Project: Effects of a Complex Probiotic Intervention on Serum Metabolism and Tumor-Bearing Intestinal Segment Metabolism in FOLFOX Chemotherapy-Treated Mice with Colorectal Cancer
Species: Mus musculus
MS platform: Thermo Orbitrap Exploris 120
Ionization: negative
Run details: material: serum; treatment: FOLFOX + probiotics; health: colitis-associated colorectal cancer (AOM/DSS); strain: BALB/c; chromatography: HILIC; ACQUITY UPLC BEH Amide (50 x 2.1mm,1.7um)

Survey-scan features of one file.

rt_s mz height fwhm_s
129 223.797 5.2e4 5
129 141.016 1.2e6 8
129 131.071 4.0e5 3
129 296.072 3.3e5 5
129 516.271 2.0e5 4
129 196.047 1.7e5 3
129 389.290 1.5e5 60
129 222.076 9.5e4 3
129 87.045 5.6e4 8
129 182.988 4.6e4 36
129 871.689 4.6e4 7
130 155.009 3.5e5 3
130 111.019 2.0e5 4
130 445.076 1.8e5 3
130 239.986 1.5e5 3
130 269.053 1.4e5 5
130 116.928 8.0e4 11
130 213.016 5.6e4 5
130 249.025 5.6e4 10
130 271.051 5.5e4 3
130 132.900 3.4e4 6
131 229.068 2.0e6 2
131 103.035 1.6e6 2
131 105.044 1.2e6 3
131 103.044 1.0e6 2
131 185.042 8.0e5 3
131 231.027 6.5e5 3
131 607.347 6.2e5 3
131 570.339 5.6e5 4
131 147.066 5.5e5 2
131 261.028 3.5e5 3
131 626.401 3.2e5 3
131 103.048 3.0e5 2
131 291.039 1.6e5 4
131 245.092 1.4e5 21
131 600.350 1.3e5 4
131 193.071 1.3e5 3
131 321.049 1.2e5 3
131 269.211 1.1e5 60
131 309.279 9.2e4 59
131 118.992 8.8e4 11
131 286.034 8.4e4 4
131 635.282 7.4e4 8
131 151.948 6.9e4 11
131 307.263 6.8e4 9
131 271.227 5.6e4 8
131 885.602 5.2e4 5
131 297.279 4.5e4 60
131 219.018 4.0e4 6
131 223.133 3.6e4 14
131 189.040 1.4e6 3
131 103.043 8.7e5 3
131 287.057 5.3e5 3
131 407.279 2.7e5 4
131 245.083 2.5e5 3
131 136.891 1.8e5 13
131 592.324 1.3e5 3
131 596.354 1.3e5 2
131 112.051 1.2e5 24
131 154.947 1.1e5 17
131 231.067 9.6e4 7
131 842.587 5.7e4 7
131 157.123 5.6e4 17
131 133.050 5.3e4 6
131 243.967 4.7e4 8
131 250.144 3.6e4 11
131 325.183 3.5e4 7
132 257.175 3.4e5 4
132 496.303 2.8e5 3
132 247.042 1.4e5 5
132 184.047 1.3e5 3
132 283.190 9.3e4 6
132 99.008 7.3e4 11
132 245.894 5.0e4 20
132 253.144 5.0e4 3
132 139.026 4.8e4 4
132 165.041 4.1e4 12
132 237.185 3.7e4 4
132 327.253 2.7e4 27
133 187.052 2.2e5 3
133 302.054 2.0e5 3
133 255.159 1.9e5 4
133 594.339 1.5e5 5
133 243.899 1.1e5 23
133 173.026 9.9e4 7
133 556.323 9.9e4 2
133 277.110 8.5e4 3
133 165.837 6.9e4 11
133 186.056 6.8e4 4
133 169.833 5.6e4 11
133 248.972 5.1e4 41
133 216.879 3.6e4 10
133 120.020 3.2e4 11
134 209.948 6.3e5 15
134 127.001 1.8e5 7
134 232.997 6.6e4 5
134 157.011 6.1e4 5
134 747.564 5.5e4 5
134 144.012 5.4e4 4
134 146.024 4.6e4 14
